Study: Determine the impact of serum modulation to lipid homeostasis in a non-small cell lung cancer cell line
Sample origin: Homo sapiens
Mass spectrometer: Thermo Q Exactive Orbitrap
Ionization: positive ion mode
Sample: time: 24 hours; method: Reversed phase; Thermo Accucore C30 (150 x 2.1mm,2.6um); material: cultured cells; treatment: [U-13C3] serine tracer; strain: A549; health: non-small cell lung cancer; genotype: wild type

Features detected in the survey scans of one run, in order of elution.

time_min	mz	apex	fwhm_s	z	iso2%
17.74	880.589	6.8e5	7	1	-
17.74	781.050	2.6e5	22	-	-
17.74	795.066	2.2e5	5	-	-
17.74	267.171	2.0e5	47	-	-
17.74	839.550	1.8e5	9	-	-
17.74	752.522	1.8e5	11	-	-
17.74	703.545	1.6e5	3	-	-
17.74	849.541	1.6e5	17	-	-
17.74	828.548	1.0e5	6	-	-
17.75	372.099	1.9e5	42	-	-
17.75	885.617	1.4e5	13	-	-
17.75	468.389	1.3e5	20	-	-
17.75	888.627	1.1e5	5	-	-
17.75	477.476	8.8e4	5	-	-
17.76	892.295	4.3e5	8	1	63
17.76	770.060	3.8e5	9	-	-
17.76	736.582	3.8e5	10	-	-
17.76	388.393	1.8e5	44	-	-
17.76	367.268	1.2e5	6	-	-
17.76	687.183	8.4e4	6	-	-
17.77	440.321	3.7e5	50	-	-
17.77	996.665	1.5e5	15	-	-
17.78	417.729	2.0e5	28	-	-
17.78	1136.332	1.7e5	2	-	-
17.78	556.172	1.5e5	46	-	-
17.78	443.340	1.1e5	5	-	-
17.78	497.258	8.2e4	6	-	-
17.79	738.501	6.5e5	15	1	-
17.79	577.125	5.5e5	13	-	-
17.79	764.507	4.0e5	7	1	-
17.79	763.506	3.7e5	6	-	-
17.79	630.330	2.0e5	31	-	-
17.79	662.509	1.8e5	8	-	-
17.79	731.066	1.5e5	5	-	-
17.79	415.036	1.2e5	15	-	-
17.79	686.181	1.0e5	13	-	-
17.80	714.541	6.2e5	9	1	-
17.80	730.064	1.7e5	6	-	-
17.80	598.628	1.2e5	9	-	-
17.80	372.318	1.2e5	5	-	-
